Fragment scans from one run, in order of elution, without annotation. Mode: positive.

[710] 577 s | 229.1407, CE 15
103.9609:325 118.0640:488 127.0535:999 143.0724:372 146.0984:558 173.0780:372 173.0853:418 174.1270:441 216.0950:674 229.1367:349

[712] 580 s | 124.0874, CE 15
123.0937:449 124.0857:999

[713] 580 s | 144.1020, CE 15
118.0661:234 144.1016:999

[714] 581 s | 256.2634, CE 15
105.0696:281 111.0540:204 132.0809:253 165.0666:148 172.0860:124 182.0686:204 197.1222:127 198.1084:155 199.0829:197 200.1049:218 200.1397:141 239.1767:190 240.2726:183 256.2612:999

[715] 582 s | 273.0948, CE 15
121.0323:853 133.1007:500 143.0867:541 147.0934:416 150.1039:541 157.1004:645 158.9766:708 172.1088:562 178.0840:729 180.0801:521 190.1324:541 214.1325:999 233.1238:479 259.1259:541

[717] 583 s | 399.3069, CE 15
169.0378:89 173.0941:83 216.8345:126 232.8653:95 262.8656:135 283.2605:138 283.2651:280 297.1583:144 321.0220:83 329.3147:129 336.1326:171 351.7054:98 387.7291:122 399.3069:999

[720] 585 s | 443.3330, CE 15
131.9011:230 142.9364:216 144.1009:216 159.0759:216 164.2108:391 184.8881:225 200.8655:338 227.1005:297 246.2206:283 325.2722:256 331.1437:324 333.8770:324 360.3194:351 443.3393:999

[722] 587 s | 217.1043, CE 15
116.9716:396 123.9422:719 136.1086:719 138.0659:519 143.0755:999 150.1035:539 158.0662:460 160.0799:420 161.0945:559 162.1043:460 173.0967:596 178.1422:480 182.0593:539 217.1046:859

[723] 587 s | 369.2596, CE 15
149.1043:234 190.1151:247 196.9719:222 220.1539:259 236.1232:234 246.0354:259 250.9726:518 258.9482:197 267.0010:333 312.1645:234 342.0938:382 345.1899:234 353.2025:234 369.2604:999

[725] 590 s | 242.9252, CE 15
119.0844:500 124.0867:552 135.1154:736 141.0568:526 144.0465:421 165.1139:552 171.1568:683 173.0920:710 188.1800:473 197.1160:868 202.1375:552 211.8095:920 212.1198:999 215.1217:526

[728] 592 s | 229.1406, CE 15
114.9464:318 131.0630:522 147.0950:431 148.0986:749 149.0828:318 158.0823:568 160.0309:405 174.1247:568 176.1148:522 185.1060:363 190.1247:795 205.1716:999 211.0972:340 213.0960:659

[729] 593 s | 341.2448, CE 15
100.1213:999 122.9241:447 126.0351:372 136.0783:470 164.9341:725 174.0877:450 175.0177:313 185.0926:411 202.8585:466 229.1364:392 244.0876:646 283.1502:333 299.1314:548 301.0730:705

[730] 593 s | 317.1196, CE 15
105.0463:945 145.0963:754 184.8911:787 185.1194:783 199.1327:837 200.8649:506 202.1550:459 210.1036:431 213.1174:675 240.8780:945 263.1299:513 264.8352:837 294.0305:999 311.6650:756

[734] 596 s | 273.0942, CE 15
124.9332:634 125.0159:463 154.0630:609 157.0752:707 158.1069:585 175.0978:365 181.0855:877 191.1311:999 196.1102:512 197.1068:707 201.1653:388 216.1109:804 234.1360:779 248.0866:657

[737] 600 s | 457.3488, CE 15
173.8137:32 184.8882:40 242.2595:34 268.9483:71 280.3471:44 332.0630:39 343.0549:56 347.9951:43 350.1454:140 393.2927:31 416.3722:38 418.2004:35 429.1655:33 457.3486:999

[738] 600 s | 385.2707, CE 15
108.1376:896 116.8890:551 184.8878:999 201.0108:689 294.0451:586 296.7731:620 326.9627:586 342.1643:655 344.7476:551

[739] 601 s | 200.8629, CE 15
100.0762:340 105.0461:999 120.0672:380 121.0754:976 132.0786:772 133.0629:431 158.1006:386 159.0677:521 161.0600:681 174.1058:340 184.1159:519

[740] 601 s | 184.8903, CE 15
114.0563:517 145.0753:723 156.0783:620 169.0793:999

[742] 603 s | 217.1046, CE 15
115.9710:365 128.0582:423 131.0732:423 143.0730:999 144.0829:500 160.0893:377 160.0948:729 161.1035:365 162.9307:941 175.1122:480 175.1213:692 184.0588:826 201.0402:423 217.1054:773

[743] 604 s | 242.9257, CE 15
123.1257:794 124.0907:948 134.0602:512 142.0484:640 143.0721:666 148.0862:487 160.0903:871 162.0899:948 162.1009:487 162.9084:615 163.0071:487 183.0940:999 200.0916:768 202.1186:666

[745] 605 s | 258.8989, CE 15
106.0276:528 108.0568:490 108.9990:547 121.0872:490 123.0926:886 141.0710:641 150.0908:547 157.1012:923 169.0989:490 170.1023:696 179.1202:999 216.1273:547 218.0861:528 252.9987:452

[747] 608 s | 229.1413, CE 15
118.0621:754 118.0657:611 121.0867:463 123.0822:609 131.0730:634 142.0539:950 145.0885:512 165.1063:560 173.0920:634 174.1253:999 182.0552:560 189.1197:755 226.7746:459 229.1411:459

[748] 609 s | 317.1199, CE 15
119.0609:247 136.0883:247 139.0349:180 143.0867:336 182.8979:236 195.1022:213 210.1890:211 218.1916:281 230.1705:202 237.1157:337 249.1444:180 279.0815:201 300.2316:270 317.1197:999

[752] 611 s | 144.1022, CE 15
105.9529:134 131.8876:160 141.0350:330 144.1038:999

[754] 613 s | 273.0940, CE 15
136.0793:619 147.0643:785 147.0912:452 149.0830:452 151.0374:452 162.1023:381 172.0894:999 172.1118:420 175.1240:381 177.8049:357 183.1030:357 222.9042:523 236.1270:547 249.1357:381

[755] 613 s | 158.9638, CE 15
106.0627:589 106.0746:560 117.0544:999 118.0682:442 121.0751:825 122.0856:501 143.0711:884 146.1064:678 147.0802:644

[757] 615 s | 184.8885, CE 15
113.0621:747 127.0558:787 131.0582:999 142.0651:545 144.0819:569 147.1252:843 148.1124:484 156.0838:575 160.1099:424 166.0569:454 172.0086:757

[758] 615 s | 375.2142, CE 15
121.1000:228 196.8707:316 215.9324:190 248.0022:303 281.2516:215 286.9938:190 287.9547:202 301.9161:215 335.1325:190 375.2105:999

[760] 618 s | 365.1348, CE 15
173.0817:999 239.1028:542 268.1418:571 295.1974:542 303.0042:400 305.0564:400 324.3191:657 326.1460:457 326.9596:400

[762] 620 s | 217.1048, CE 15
119.0601:298 122.0839:393 130.1614:584 133.0774:234 150.1308:308 150.9352:234 159.0933:999 160.0851:361 161.1164:393 162.0891:297 179.0913:266 179.1516:425 189.1405:223 190.1095:287

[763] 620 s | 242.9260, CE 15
104.0634:442 107.0601:442 131.0660:941 142.0403:439 158.1099:423 161.0321:307 186.1045:999 188.0677:749 200.0914:346 200.1146:423 211.0547:365 218.0977:442 226.1621:365 230.1154:653

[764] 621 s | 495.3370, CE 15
156.0457:256 158.9636:147 166.9471:181 226.9464:116 255.1420:205 257.8531:112 277.1790:102 278.0602:112 314.1833:116 348.1930:256 376.0276:256 415.1938:186 479.5701:191 495.3370:999

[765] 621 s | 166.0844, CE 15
105.0669:479 123.0914:414 124.0778:375 125.0819:999 126.0895:853 127.0582:624 136.0850:416 141.0691:458 148.0754:395 148.0864:500 150.1039:389 152.0570:500 154.0795:479 166.0828:437

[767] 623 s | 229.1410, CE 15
105.0455:474 108.0778:190 134.0980:155 148.0861:999 156.0816:284 164.0686:267 172.0871:146 174.1296:327 177.1101:164 201.0455:465 202.0687:215 213.1206:190 229.1376:181 229.1434:215

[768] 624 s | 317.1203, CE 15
130.9631:253 163.1293:379 169.9910:253 176.9543:172 179.1269:241 184.8876:230 204.1149:321 221.0958:310 247.1476:276 250.1452:230 259.3141:230 300.2709:172 317.1174:999

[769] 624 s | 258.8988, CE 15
110.1048:384 122.1001:512 123.0575:460 131.0752:384 148.0848:743 160.0877:461 175.0690:509 176.1284:563 181.0768:615 182.8228:999 202.1339:435 204.1077:538 215.1553:512 230.1466:563

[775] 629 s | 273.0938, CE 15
108.0800:478 121.0894:391 133.0755:652 158.0717:413 162.1252:428 172.0734:847 188.1169:521 191.1514:999 211.2583:673 227.1745:347 231.1447:391 235.0866:413 235.1047:347 258.1837:434

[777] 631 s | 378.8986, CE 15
118.9715:326 126.0730:571 145.9980:382 187.1488:449 263.1060:347 271.1127:408 280.0818:449 304.8826:367 319.1775:326 320.2307:387 344.0211:428 349.2326:449 353.2817:999 361.3571:408

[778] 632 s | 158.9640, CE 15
105.0477:523 115.0564:714 118.0661:642 119.0838:452 130.0686:476 133.0751:761 147.0826:500 157.0770:999

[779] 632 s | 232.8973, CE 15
121.0894:323 130.0266:323 130.0641:400 135.0838:323 146.0993:692 147.0917:292 148.1050:306 153.0665:277 161.0681:369 161.0944:384 164.0812:400 172.0777:999 174.1030:446 191.1293:292

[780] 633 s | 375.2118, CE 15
115.0554:399 145.0675:365 192.0977:365 201.0315:788 201.9862:384 212.0817:557 252.0123:363 278.1364:307 281.0528:596 349.1805:269 375.2114:999

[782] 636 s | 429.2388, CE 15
158.9683:999 164.9258:252 191.0782:326 198.0911:158 265.0352:168 271.1529:179 309.2737:421 311.2914:446 311.2982:197 327.1587:347 327.2321:168 349.0254:200 387.1318:252 429.2328:189

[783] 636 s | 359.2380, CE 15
104.0667:34 132.0803:37 145.1275:35 166.1037:58 203.0826:33 259.1364:47 286.1951:35 319.0732:37 321.1805:67 359.2383:999

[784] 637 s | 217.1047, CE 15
108.0796:452 109.0081:357 120.0575:761 137.1064:714 143.0723:428 159.0903:452 161.0916:523 178.1300:999 201.1439:357 217.1075:452

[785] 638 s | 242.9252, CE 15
117.0591:999 121.0399:500 124.0875:551 142.0769:413 147.0775:379 154.1216:655 162.1011:482 185.1080:327 187.1306:758 190.1181:551 196.0956:413 201.0861:500 212.1135:340 226.2488:344

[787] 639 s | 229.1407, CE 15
100.9591:358 104.0558:434 110.0085:675 120.0600:415 121.0778:811 122.0706:434 147.0934:999 150.1024:415 188.0835:358 188.9453:434 200.1430:792 202.1222:377 214.2483:547 224.1456:735

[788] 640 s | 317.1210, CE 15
145.1006:560 160.0863:539 174.1024:345 179.1508:624 192.0988:366 235.1543:969 246.9784:539 247.1303:409 274.1815:904 291.1299:495 317.1172:797 317.1252:999

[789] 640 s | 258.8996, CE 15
117.0685:320 128.0500:480 132.0808:300 135.0944:420 137.1087:579 147.0950:579 147.1331:539 159.0984:400 173.0797:380 187.0971:719 201.1368:440 202.0740:320 228.0853:999 244.1455:400

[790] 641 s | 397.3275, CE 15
124.9221:190 161.0820:237 179.1662:297 203.0215:178 227.0264:166 254.1370:285 264.9277:237 285.8450:178 357.1441:510 395.4856:498 397.3241:999

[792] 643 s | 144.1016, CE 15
100.9175:252 102.0573:157 103.9580:231 105.9525:205 116.1082:231 132.0633:176 132.1667:157 133.0866:210 144.0981:999 144.1024:742

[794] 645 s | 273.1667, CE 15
115.0943:165 143.0396:194 145.0778:223 186.0931:330 189.1376:175 196.1139:252 199.1074:145 216.1704:136 231.1855:155 232.1449:204 244.8096:155 255.1847:262 273.1667:999

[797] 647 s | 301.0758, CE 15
133.0972:454 145.1074:999 184.0889:757 197.1160:721 234.1549:969 235.7310:696 243.1881:908 245.1687:726 282.1530:545 286.1790:666 288.7868:545 290.3377:424 294.0268:605 295.0394:787

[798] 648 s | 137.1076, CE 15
109.1354:999

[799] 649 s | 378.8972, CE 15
170.9322:542 186.8899:652 191.9919:913 199.9150:999 226.0108:828 247.0820:457 304.1830:542 314.0580:685 331.9557:571

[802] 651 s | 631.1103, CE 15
122.9261:54 194.7665:56 252.8223:67 302.8820:56 422.2574:51 451.8463:65 472.8759:67 514.7602:93 548.3904:79 575.6748:59 581.2023:67 588.4537:62 603.5157:68 631.1132:999

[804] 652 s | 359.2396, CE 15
199.9808:36 225.0243:38 241.9559:45 255.1550:87 313.1910:40 315.1432:47 317.1308:42 344.2966:42 359.2391:999

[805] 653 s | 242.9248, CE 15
122.0707:552 124.0872:500 148.1017:736 150.1011:841 161.1055:920 171.0793:500 172.1134:868 184.1532:605 189.1386:526 198.1268:473 203.1169:394 213.1376:999 228.1259:657

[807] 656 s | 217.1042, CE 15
119.0771:432 147.0851:837 173.1053:702 186.0780:810 190.1186:594 199.0899:999 207.8382:486 217.1049:702

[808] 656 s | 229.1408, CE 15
129.0468:726 132.0809:853 142.0863:487 144.0830:536 171.0697:682 172.0991:999 174.1046:926 188.1130:560 190.0977:950 192.1008:731 200.1161:560 204.1181:482 212.0874:779 229.1407:522

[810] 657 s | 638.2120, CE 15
170.9630:605 227.1961:725 232.8115:605 283.2640:999 297.6988:575 339.1461:605 352.8412:696 404.2779:575 436.3579:847 503.1326:575 507.5232:545 522.0454:847 561.3427:969 619.3012:878

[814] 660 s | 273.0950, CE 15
119.9138:999 132.9992:253 144.0819:274 148.0864:321 149.1090:425 154.8679:540 162.1030:184 174.0921:276 174.1233:184 180.0809:551 186.1021:333 192.1750:184 212.1602:528 230.1394:310

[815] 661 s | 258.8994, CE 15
105.0433:726 120.0815:449 129.9371:500 146.1015:431 158.9202:590 159.0957:454 164.1183:363 173.1082:818 202.1389:999 202.1589:385

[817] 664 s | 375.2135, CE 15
174.0108:484 195.9977:636 203.9058:575 266.1921:757 279.1559:454 309.0796:424 319.1874:636 320.1508:969 354.1207:575 359.1965:454 361.3199:999

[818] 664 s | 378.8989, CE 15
112.8957:777 163.0416:703 176.9929:999 191.1533:703 320.0994:703

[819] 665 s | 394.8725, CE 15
124.0888:999 134.0974:380 142.9387:547 174.8985:469 220.1715:380 242.2485:880 250.2319:452 308.2209:761 324.2023:500 325.1027:547 364.1641:500

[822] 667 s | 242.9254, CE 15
104.0481:560 107.0599:634 109.9408:658 118.0635:366 147.0934:707 158.0860:366 159.0979:414 176.1060:853 184.1656:999 187.0961:585 189.9116:390 199.1242:779 227.1005:631 229.1831:560

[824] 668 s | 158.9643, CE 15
104.0500:810 108.0779:999 109.0737:405 115.0555:999 118.0660:513 143.0711:621 145.0779:702 146.0676:567 147.0887:459

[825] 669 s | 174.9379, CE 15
116.0610:473 117.0555:473 118.0386:394 119.0586:736 130.0681:999 132.0564:500 134.0440:552 136.0177:394 136.0972:421 141.8424:468 159.1048:526 160.0956:973 164.1553:710

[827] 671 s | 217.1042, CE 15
116.0651:527 117.0756:860 121.0757:916 121.0900:777 133.0633:472 136.0880:721 148.0968:999 149.1084:472 161.1056:776 175.1290:527 176.1099:527 177.1137:749 179.1000:555 193.1016:554

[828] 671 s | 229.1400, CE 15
119.0467:484 131.0710:500 148.0873:636 160.0881:999 173.1082:257 174.1241:451 174.1301:493 176.1483:227 182.0632:575 187.0992:439 214.1587:802

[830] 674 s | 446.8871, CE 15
106.9499:788 174.9400:346 243.0510:999 244.7465:442 317.1905:384 346.9681:327 386.1904:384 390.1389:327

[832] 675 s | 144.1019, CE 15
103.9530:888 105.9533:999 107.0599:391 117.0496:400 136.9220:752 144.1004:733

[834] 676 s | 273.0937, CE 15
139.0709:901 147.0881:772 148.1103:681 157.0480:908 165.0674:726 171.0912:636 212.1146:681 218.0399:999 233.8324:772 268.2140:681

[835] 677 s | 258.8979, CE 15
119.0848:845 134.0980:502 173.1876:615 177.1252:410 189.1076:430 201.1362:999 202.1463:512 218.1351:359 230.1505:461

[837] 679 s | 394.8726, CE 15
110.9527:685 163.8951:484 170.0764:601 188.9632:939 202.1032:696 223.8649:696 226.1549:515 226.2226:636 243.0676:515 261.2613:575 281.3461:666 329.1556:726 367.7543:999 388.6863:515

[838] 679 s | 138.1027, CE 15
137.1037:999 138.0213:692

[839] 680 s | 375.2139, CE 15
149.0567:312 155.0603:999 180.0930:578 185.1730:359 215.1127:531 221.0606:297 239.0277:265 240.0020:328 256.2307:312 293.1880:390 308.2137:375 319.1541:671 360.6695:265 360.7379:297

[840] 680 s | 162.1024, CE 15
102.0919:462 118.0638:236 119.0737:999 121.9664:358 124.0863:403 125.0813:432 130.0683:224 145.0936:400 147.0669:247

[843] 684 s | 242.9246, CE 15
107.0869:676 124.0847:441 129.0665:617 148.0949:588 172.1111:705 174.1269:999 184.9795:735 186.9466:639 190.1184:440 201.1127:558 204.1315:441 226.1600:793

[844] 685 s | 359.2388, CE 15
140.0698:61 188.1064:51 224.0300:48 228.1494:48 283.1450:45 304.0454:90 317.1522:83 339.1296:70 359.2437:999

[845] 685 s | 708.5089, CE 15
232.8968:267 327.0785:298 439.2005:457 495.2616:999 496.2771:321 551.3313:221 552.3357:312 607.3871:884 608.3866:387 632.9341:377 663.4456:478 664.4401:258 665.4529:455 675.5002:282

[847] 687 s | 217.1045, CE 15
106.0649:167 115.0552:250 123.1157:250 123.1641:345 134.0708:607 136.0997:234 137.0648:607 144.0687:274 148.0847:226 149.1507:167 150.1011:179 166.8936:274 194.1379:321 217.1039:999

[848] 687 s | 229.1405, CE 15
133.0775:729 144.0784:999 148.0947:513 158.0588:756 174.0784:648 174.1015:864 174.1274:508 178.8152:540 192.7802:837 200.1039:513 201.0479:621 212.1244:648 213.0635:513 229.1403:702

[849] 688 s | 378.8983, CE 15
192.1128:999 195.1690:534 230.0734:734 246.1177:800 257.1107:500

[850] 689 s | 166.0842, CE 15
106.0649:999 122.0921:558 123.0937:558 150.0257:581 152.0607:358 152.0639:541 153.0556:418 153.0664:511 166.0844:441

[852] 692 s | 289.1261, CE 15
134.9792:130 136.0743:191 150.9940:182 151.1218:999 166.9662:321 185.0654:200 190.1245:200 247.0241:88 247.0302:259 249.0440:315 249.0555:395 250.0558:209 272.1928:122

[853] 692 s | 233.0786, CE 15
144.0820:389 170.0255:394 176.1413:605 214.1171:999

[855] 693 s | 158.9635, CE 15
105.0582:621 117.0566:532 119.0714:513 122.0800:426 143.0710:486 147.0823:999

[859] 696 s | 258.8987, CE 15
107.0740:372 122.1004:470 122.9232:509 159.0908:431 160.0901:333 170.0982:999 173.0701:372 197.1037:294 204.0801:842 205.1083:509 221.1651:349 230.1024:274 242.0851:490 250.7966:294

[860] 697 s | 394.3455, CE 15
106.0672:651 298.0668:767 333.1865:697 372.4546:999 394.3412:576 394.3503:771

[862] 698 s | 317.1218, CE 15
154.9677:636 161.0144:454 165.0715:636 192.8811:727 192.9861:787 200.1808:484 217.1291:636 218.8958:605 220.1166:999 248.1134:696 252.1740:787 259.1154:484 276.1794:696 291.9246:605

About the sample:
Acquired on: Waters SYNAPT G2-S
